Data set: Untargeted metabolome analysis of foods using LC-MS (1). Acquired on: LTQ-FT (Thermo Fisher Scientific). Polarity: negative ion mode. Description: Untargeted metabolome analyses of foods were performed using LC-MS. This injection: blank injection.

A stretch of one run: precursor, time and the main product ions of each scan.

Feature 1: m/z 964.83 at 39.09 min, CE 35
<pre>
> 294.18|190
> 452.87|607
> 828.75|217
> 894.00|1000
> 920.41|326
> 947.73|453
</pre>

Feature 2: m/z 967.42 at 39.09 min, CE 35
<pre>
> 805.86|467
> 807.20|659
> 874.65|187
> 875.57|86
> 890.59|271
> 899.75|86
> 920.94|86
> 931.83|406
> 932.93|858
> 935.32|372
> 948.85|1000
</pre>

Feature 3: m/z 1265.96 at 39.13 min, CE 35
<pre>
> 1006.04|114
> 1089.77|40
> 1106.05|1000
> 1119.54|417
> 1152.58|93
> 1168.02|459
> 1193.76|199
> 1256.62|77
</pre>

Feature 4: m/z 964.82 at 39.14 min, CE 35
<pre>
> 909.45|318
> 918.41|337
> 946.27|241
> 949.02|1000
> 951.01|981
</pre>

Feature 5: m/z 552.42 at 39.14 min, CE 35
<pre>
> 406.69|370
> 417.97|331
> 461.93|232
> 465.19|190
> 466.90|93
> 477.00|208
> 477.76|337
> 478.85|714
> 479.98|447
> 485.13|60
> 488.15|317
> 490.07|81
> 505.85|859
> 507.22|338
> 532.99|210
> 534.70|1000
> 543.09|301
</pre>

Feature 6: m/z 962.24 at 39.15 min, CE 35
<pre>
> 817.18|160
> 872.53|416
> 888.48|475
> 915.74|383
> 918.37|65
> 930.21|410
> 932.51|1000
> 943.69|225
> 945.31|401
</pre>

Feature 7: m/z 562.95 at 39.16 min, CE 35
<pre>
> 269.47|334
> 359.36|213
> 450.65|87
> 452.84|264
> 476.80|176
> 488.84|319
> 501.18|519
> 516.93|1000
> 518.67|530
> 523.76|102
> 530.47|297
> 539.76|110
> 544.79|705
> 546.19|95
</pre>

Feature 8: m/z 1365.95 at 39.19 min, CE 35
<pre>
> 1006.10|656
> 1356.24|1000
</pre>

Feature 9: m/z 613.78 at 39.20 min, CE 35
<pre>
> 207.11|244
> 468.14|210
> 513.74|115
> 524.38|280
> 537.87|309
> 539.22|191
> 540.17|433
> 546.90|125
> 555.90|163
> 566.91|651
> 572.03|309
> 574.89|315
> 581.52|577
> 583.37|586
> 585.48|248
> 587.07|207
> 590.36|229
> 591.34|179
> 596.65|508
> 599.92|207
> 604.20|510
> 613.57|1000
</pre>

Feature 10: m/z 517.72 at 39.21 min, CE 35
<pre>
> 345.23|379
> 354.24|783
> 429.31|807
> 443.73|364
> 471.16|1000
> 472.19|569
> 474.03|635
> 502.53|447
> 517.91|420
</pre>

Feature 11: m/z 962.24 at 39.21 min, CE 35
<pre>
> 849.76|428
> 858.89|559
> 868.65|690
> 888.11|672
> 923.79|155
> 943.38|1000
> 944.01|385
</pre>

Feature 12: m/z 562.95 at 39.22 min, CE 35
<pre>
> 353.80|124
> 476.01|502
> 488.93|502
> 494.96|435
> 517.14|238
> 518.45|1000
> 519.18|501
> 522.43|349
> 528.48|679
> 540.23|236
> 543.89|224
> 545.37|527
> 548.16|306
> 553.23|387
</pre>

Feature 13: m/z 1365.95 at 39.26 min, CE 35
<pre>
> 1206.04|1000
> 1278.31|280
> 1335.77|530
</pre>

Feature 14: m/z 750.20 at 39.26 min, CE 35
<pre>
> 401.08|124
> 466.00|405
> 607.94|185
> 666.01|265
> 674.08|109
> 704.09|188
> 705.48|265
> 707.01|160
> 721.63|490
> 731.64|172
> 740.79|1000
</pre>

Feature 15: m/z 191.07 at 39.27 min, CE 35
<pre>
> 146.89|246
> 173.06|1000
</pre>

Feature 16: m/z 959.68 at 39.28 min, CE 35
<pre>
> 718.09|278
> 786.06|551
> 794.37|342
> 891.40|1000
> 913.72|690
</pre>

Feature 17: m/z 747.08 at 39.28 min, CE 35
<pre>
> 654.67|88
> 656.83|49
> 667.54|167
> 678.70|208
> 685.74|41
> 686.98|143
> 700.60|275
> 715.01|50
> 718.52|236
> 719.98|45
> 722.98|130
> 723.97|144
> 729.23|1000
> 746.75|128
</pre>

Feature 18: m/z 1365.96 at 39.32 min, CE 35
<pre>
> 466.23|705
> 1319.27|1000
</pre>

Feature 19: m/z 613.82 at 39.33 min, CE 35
<pre>
> 355.86|84
> 390.18|136
> 447.94|131
> 477.16|115
> 483.46|238
> 526.96|126
> 565.73|185
> 567.95|112
> 592.15|284
> 595.02|851
> 595.92|1000
> 596.72|260
> 611.88|247
</pre>

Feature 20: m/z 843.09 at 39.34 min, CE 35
<pre>
> 586.99|167
> 631.39|254
> 683.01|93
> 693.69|101
> 736.02|73
> 756.92|62
> 788.57|149
> 789.75|140
> 796.70|358
> 800.93|92
> 801.71|276
> 804.18|1000
> 820.61|460
> 824.51|193
> 825.70|215
> 828.39|67
</pre>

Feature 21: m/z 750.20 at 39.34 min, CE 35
<pre>
> 493.37|250
> 641.83|200
> 663.17|250
> 668.03|273
> 670.05|448
> 677.03|323
> 681.91|481
> 686.62|936
> 691.91|210
> 703.55|559
> 704.21|1000
> 706.45|724
> 718.60|167
> 730.19|588
> 732.00|515
> 732.62|886
</pre>

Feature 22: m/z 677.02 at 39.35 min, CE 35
<pre>
> 329.56|292
> 533.46|176
> 561.29|191
> 583.57|260
> 586.26|168
> 587.29|171
> 592.99|482
> 602.82|124
> 606.68|339
> 608.75|100
> 610.18|122
> 612.95|107
> 618.90|198
> 630.93|964
> 631.66|142
> 649.75|243
> 659.95|138
> 676.95|1000
</pre>

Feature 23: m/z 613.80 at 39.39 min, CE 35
<pre>
> 495.90|251
> 526.03|152
> 540.76|210
> 544.94|322
> 553.59|194
> 559.91|94
> 561.72|517
> 567.29|379
> 568.26|337
> 569.43|141
> 570.73|175
> 578.20|62
> 581.74|285
> 587.16|77
> 588.80|213
> 591.40|1000
> 595.74|575
> 605.04|614
> 606.72|176
</pre>

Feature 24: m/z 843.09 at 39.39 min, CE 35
<pre>
> 610.60|113
> 639.94|134
> 700.36|178
> 749.71|161
> 780.18|491
> 784.26|354
> 792.69|423
> 796.66|85
> 798.36|1000
> 812.07|166
> 825.02|324
</pre>

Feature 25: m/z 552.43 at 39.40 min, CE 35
<pre>
> 368.65|142
> 406.24|1000
> 422.00|447
> 426.75|194
> 464.98|175
> 481.18|429
> 483.80|248
> 489.99|475
> 504.85|100
> 506.76|260
> 507.74|537
> 509.36|190
> 511.61|145
> 513.79|465
> 524.85|309
> 526.73|118
> 528.94|271
> 530.80|178
> 532.89|115
> 533.83|423
> 534.85|75
> 543.68|353
</pre>

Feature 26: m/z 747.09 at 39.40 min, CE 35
<pre>
> 698.16|1000
> 701.85|511
> 718.51|273
> 724.22|158
</pre>

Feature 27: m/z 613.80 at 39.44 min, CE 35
<pre>
> 419.11|67
> 567.20|166
> 568.02|288
> 570.54|759
> 578.42|99
> 584.22|163
> 590.46|224
> 596.06|1000
> 604.98|407
</pre>

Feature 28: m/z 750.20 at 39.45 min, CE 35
<pre>
> 631.05|429
> 689.90|517
> 694.09|312
> 702.70|439
> 703.83|712
> 704.69|114
> 710.60|178
> 712.55|114
> 726.73|914
> 729.40|604
> 732.09|1000
> 735.03|386
> 743.68|452
</pre>

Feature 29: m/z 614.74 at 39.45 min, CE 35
<pre>
> 470.96|240
> 486.67|329
> 513.37|448
> 519.01|209
> 520.78|620
> 523.65|411
> 540.06|105
> 568.88|782
> 578.91|299
> 583.39|843
> 584.71|724
> 587.96|348
> 590.58|105
> 595.73|1000
> 596.68|437
> 605.61|181
> 606.59|731
</pre>

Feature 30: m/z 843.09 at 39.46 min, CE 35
<pre>
> 531.03|104
> 640.56|714
> 678.31|236
> 796.81|1000
> 823.94|319
> 825.09|438
> 825.76|207
</pre>

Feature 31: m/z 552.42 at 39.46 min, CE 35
<pre>
> 260.17|140
> 405.83|182
> 459.44|207
> 464.95|639
> 473.29|301
> 483.78|444
> 484.95|464
> 505.87|1000
> 508.89|885
> 525.49|256
> 530.19|97
> 532.33|355
> 534.54|532
> 543.36|968
</pre>

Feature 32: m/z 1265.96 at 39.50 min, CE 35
<pre>
> 1105.97|1000
</pre>

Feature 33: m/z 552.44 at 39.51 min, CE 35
<pre>
> 324.22|71
> 435.01|270
> 448.34|137
> 479.91|113
> 506.14|1000
> 506.77|121
> 508.80|608
> 515.37|228
> 529.28|109
> 534.07|281
> 534.96|540
> 535.81|267
> 539.79|305
> 543.36|110
</pre>

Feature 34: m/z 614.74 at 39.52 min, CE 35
<pre>
> 430.29|71
> 517.07|80
> 543.06|136
> 552.75|54
> 557.25|56
> 558.07|220
> 568.12|68
> 568.98|276
> 578.04|228
> 582.29|95
> 583.73|180
> 585.75|34
> 592.07|37
> 596.59|1000
> 597.54|313
> 599.92|117
> 602.07|135
> 614.99|120
</pre>

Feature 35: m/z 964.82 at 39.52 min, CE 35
<pre>
> 882.47|1000
> 928.58|264
> 936.10|198
</pre>

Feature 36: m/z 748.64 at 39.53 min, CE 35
<pre>
> 613.07|197
> 659.56|1000
> 668.40|443
> 696.48|304
> 702.69|312
> 704.84|373
> 720.40|712
> 725.70|463
> 729.62|875
> 736.58|53
> 742.57|295
</pre>

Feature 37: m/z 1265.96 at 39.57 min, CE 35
<pre>
> 1006.07|109
> 1106.12|1000
> 1242.52|169
</pre>

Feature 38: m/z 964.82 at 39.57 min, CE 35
<pre>
> 836.80|367
> 885.60|116
> 918.25|400
> 920.64|851
> 934.28|511
> 943.75|1000
> 945.13|301
</pre>

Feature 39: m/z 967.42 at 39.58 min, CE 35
<pre>
> 725.67|298
> 807.01|1000
> 877.85|596
> 899.75|419
> 912.66|282
> 962.17|685
</pre>

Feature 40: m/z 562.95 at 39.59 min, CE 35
<pre>
> 382.98|288
> 392.97|330
> 416.80|92
> 489.16|153
> 498.45|285
> 504.71|210
> 517.17|138
> 519.22|492
> 521.46|152
> 530.97|175
> 534.66|168
> 539.27|1000
> 544.62|240
> 563.02|130
</pre>

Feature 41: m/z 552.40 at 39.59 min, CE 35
<pre>
> 282.05|175
> 362.82|221
> 467.97|177
> 478.84|464
> 480.31|264
> 488.43|169
> 505.81|329
> 506.83|195
> 516.86|122
> 525.23|208
> 530.74|100
> 532.89|74
> 533.89|1000
> 534.82|754
> 542.84|199
</pre>

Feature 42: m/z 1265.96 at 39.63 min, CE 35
<pre>
> 703.91|173
> 1105.94|1000
> 1191.81|64
> 1263.35|32
</pre>

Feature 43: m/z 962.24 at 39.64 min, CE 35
<pre>
> 721.31|183
> 760.70|242
> 793.85|255
> 887.12|62
> 893.39|1000
> 915.94|172
</pre>

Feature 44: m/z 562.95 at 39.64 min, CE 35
<pre>
> 428.64|123
> 461.11|115
> 477.95|298
> 491.39|236
> 494.61|464
> 516.95|984
> 519.29|276
> 524.76|239
> 527.68|250
> 544.87|1000
> 546.65|230
> 551.29|133
> 556.27|540
</pre>

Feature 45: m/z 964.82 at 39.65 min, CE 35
<pre>
> 680.66|100
> 737.30|54
> 834.94|99
> 877.07|78
> 909.65|102
> 918.20|66
> 919.20|114
> 920.52|81
> 934.66|1000
> 946.01|99
> 946.89|96
> 959.44|111
</pre>

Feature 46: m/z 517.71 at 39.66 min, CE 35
<pre>
> 344.81|79
> 358.30|87
> 388.38|149
> 391.05|154
> 459.05|243
> 471.08|862
> 471.91|622
> 473.20|348
> 474.24|948
> 497.76|506
> 500.11|1000
</pre>

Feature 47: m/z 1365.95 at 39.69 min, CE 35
<pre>
> 779.11|485
> 1192.82|923
> 1206.32|1000
</pre>

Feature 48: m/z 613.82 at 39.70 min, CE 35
<pre>
> 281.18|118
> 393.01|501
> 487.12|97
> 490.34|249
> 533.19|276
> 551.25|287
> 560.16|208
> 566.75|94
> 568.09|408
> 569.34|87
> 570.13|539
> 586.80|229
> 593.59|287
> 595.36|1000
> 596.99|276
> 599.79|540
> 604.57|542
> 605.35|246
</pre>

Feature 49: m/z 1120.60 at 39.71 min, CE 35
<pre>
> 434.01|1000
</pre>

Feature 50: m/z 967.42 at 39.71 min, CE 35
<pre>
> 807.34|425
> 903.98|373
> 913.40|296
> 920.65|445
> 930.32|226
> 948.86|1000
</pre>

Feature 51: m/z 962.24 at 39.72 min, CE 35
<pre>
> 535.67|370
> 908.93|1000
> 934.69|86
> 943.66|463
> 945.07|890
> 962.30|369
</pre>

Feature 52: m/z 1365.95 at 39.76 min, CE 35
<pre>
> 1234.81|684
> 1347.63|1000
</pre>

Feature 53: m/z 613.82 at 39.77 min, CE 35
<pre>
> 427.52|315
> 516.35|133
> 539.72|254
> 545.81|288
> 549.78|294
> 551.98|254
> 567.25|490
> 568.08|269
> 570.30|357
> 577.02|716
> 578.56|482
> 579.61|291
> 585.94|209
> 590.31|405
> 591.47|742
> 594.81|513
> 595.94|1000
> 600.42|215
> 604.31|299
</pre>

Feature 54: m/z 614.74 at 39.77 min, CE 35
<pre>
> 318.75|104
> 406.56|108
> 430.16|211
> 486.80|153
> 495.81|58
> 501.98|110
> 523.06|340
> 527.72|112
> 540.72|159
> 568.91|673
> 570.38|267
> 588.83|433
> 591.93|386
> 595.12|485
> 596.56|1000
> 614.47|337
</pre>

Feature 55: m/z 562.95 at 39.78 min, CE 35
<pre>
> 295.07|207
> 467.23|96
> 473.82|261
> 474.81|149
> 488.80|178
> 494.90|166
> 500.85|1000
> 516.83|407
> 517.91|227
> 519.21|338
> 526.54|139
> 540.35|341
> 541.82|490
> 544.87|209
> 546.00|297
> 547.79|248
> 549.07|89
> 553.71|550
> 562.67|218
</pre>

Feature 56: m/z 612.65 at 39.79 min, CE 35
<pre>
> 346.01|211
> 393.21|503
> 468.84|414
> 479.18|146
> 510.72|355
> 519.87|106
> 534.55|192
> 547.34|461
> 549.81|207
> 566.35|1000
> 575.98|207
> 582.19|154
> 590.79|85
> 594.19|483
> 594.89|203
> 600.88|675
> 604.27|713
</pre>

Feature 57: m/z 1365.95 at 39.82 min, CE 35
<pre>
> 1105.91|1000
> 1240.48|317
> 1334.65|856
</pre>

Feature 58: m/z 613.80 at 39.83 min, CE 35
<pre>
> 314.21|70
> 360.88|130
> 483.12|222
> 486.72|153
> 506.94|150
> 541.98|151
> 549.96|126
> 567.54|573
> 568.23|292
> 569.39|1000
> 577.46|275
> 590.45|116
> 596.08|280
> 604.72|590
> 605.34|173
</pre>

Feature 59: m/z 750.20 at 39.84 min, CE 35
<pre>
> 295.35|386
> 618.04|234
> 630.04|726
> 687.47|145
> 692.68|388
> 703.90|1000
> 709.90|372
> 718.02|355
> 726.66|179
> 731.79|624
> 740.90|719
</pre>

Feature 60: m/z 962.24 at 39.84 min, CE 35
<pre>
> 873.03|1000
> 881.04|212
> 910.12|676
> 922.78|149
> 929.79|413
> 934.61|184
> 942.27|236
> 943.68|156
> 952.93|199
</pre>

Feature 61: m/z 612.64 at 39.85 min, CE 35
<pre>
> 356.68|257
> 467.00|276
> 492.30|150
> 521.98|375
> 523.80|95
> 539.61|515
> 540.30|358
> 543.00|333
> 544.99|781
> 561.04|209
> 565.84|441
> 566.99|1000
> 588.87|867
> 589.57|237
> 594.73|483
> 595.46|296
> 603.13|815
</pre>

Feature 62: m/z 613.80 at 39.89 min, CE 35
<pre>
> 324.99|62
> 339.11|182
> 345.01|206
> 395.02|109
> 451.94|226
> 467.72|108
> 471.02|219
> 514.28|387
> 516.54|132
> 528.93|89
> 545.34|102
> 551.50|556
> 557.81|272
> 567.19|1000
> 567.90|672
> 570.38|128
> 586.53|300
> 590.59|411
> 595.29|616
> 604.87|400
</pre>

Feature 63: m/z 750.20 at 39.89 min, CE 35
<pre>
> 623.94|296
> 650.70|475
> 658.23|396
> 674.03|821
> 703.78|984
> 704.54|441
> 705.72|814
> 712.58|699
> 723.12|865
> 726.31|1000
> 730.73|733
> 731.83|560
</pre>
